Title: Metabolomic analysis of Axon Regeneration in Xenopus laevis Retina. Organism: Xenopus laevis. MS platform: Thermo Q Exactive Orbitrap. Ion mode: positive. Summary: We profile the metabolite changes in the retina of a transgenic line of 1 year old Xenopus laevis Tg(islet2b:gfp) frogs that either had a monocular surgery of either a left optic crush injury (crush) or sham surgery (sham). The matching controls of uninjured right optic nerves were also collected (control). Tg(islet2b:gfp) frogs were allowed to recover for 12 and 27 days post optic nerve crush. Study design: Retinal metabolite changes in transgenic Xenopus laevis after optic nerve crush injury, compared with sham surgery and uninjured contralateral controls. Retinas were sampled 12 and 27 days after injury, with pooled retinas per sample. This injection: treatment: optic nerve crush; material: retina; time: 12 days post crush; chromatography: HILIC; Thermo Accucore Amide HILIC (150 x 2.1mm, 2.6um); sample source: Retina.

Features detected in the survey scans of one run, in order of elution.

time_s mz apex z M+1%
808 560.4150 1.2e5 1 23
808 141.1385 1.2e5 - -
808 205.1909 1.2e5 - -
808 90.0919 1.1e5 - -
808 348.3256 1.1e5 - -
808 729.4177 1.1e5 1 52
808 202.1800 1.1e5 - -
808 497.2351 1.1e5 - -
808 301.0748 1.1e5 - -
808 75.0941 1.1e5 - -
808 796.5404 1.1e5 1 47
808 314.3048 1.1e5 - -
808 509.2867 1.1e5 - -
808 416.2847 1.1e5 - -
808 290.1664 1.0e5 - -
808 329.1929 1.0e5 - -
808 255.1563 1.0e5 - -
808 481.2612 1.0e5 1 31
808 116.1436 1.0e5 - -
808 195.1225 1.0e5 - -
808 158.1538 1.0e5 - -
808 326.3776 1.0e5 - -
808 546.3992 1.0e5 1 32
808 374.3412 1.0e5 - -
808 634.4516 9.9e4 1 46
808 188.1643 9.9e4 - -
808 392.2130 9.6e4 - -
808 228.2685 9.5e4 - -
808 254.1958 9.5e4 - -
808 294.2271 9.5e4 - -
808 164.1433 9.4e4 - -
808 669.4176 9.4e4 1 42
808 122.0966 9.3e4 - -
808 233.0784 9.3e4 - -
808 183.1936 9.2e4 - -
808 144.1382 9.2e4 - -
809 364.3414 9.7e4 - -
810 366.2845 1.2e5 - -
810 74.0982 9.8e4 - -
812 298.3103 1.4e6 1 20
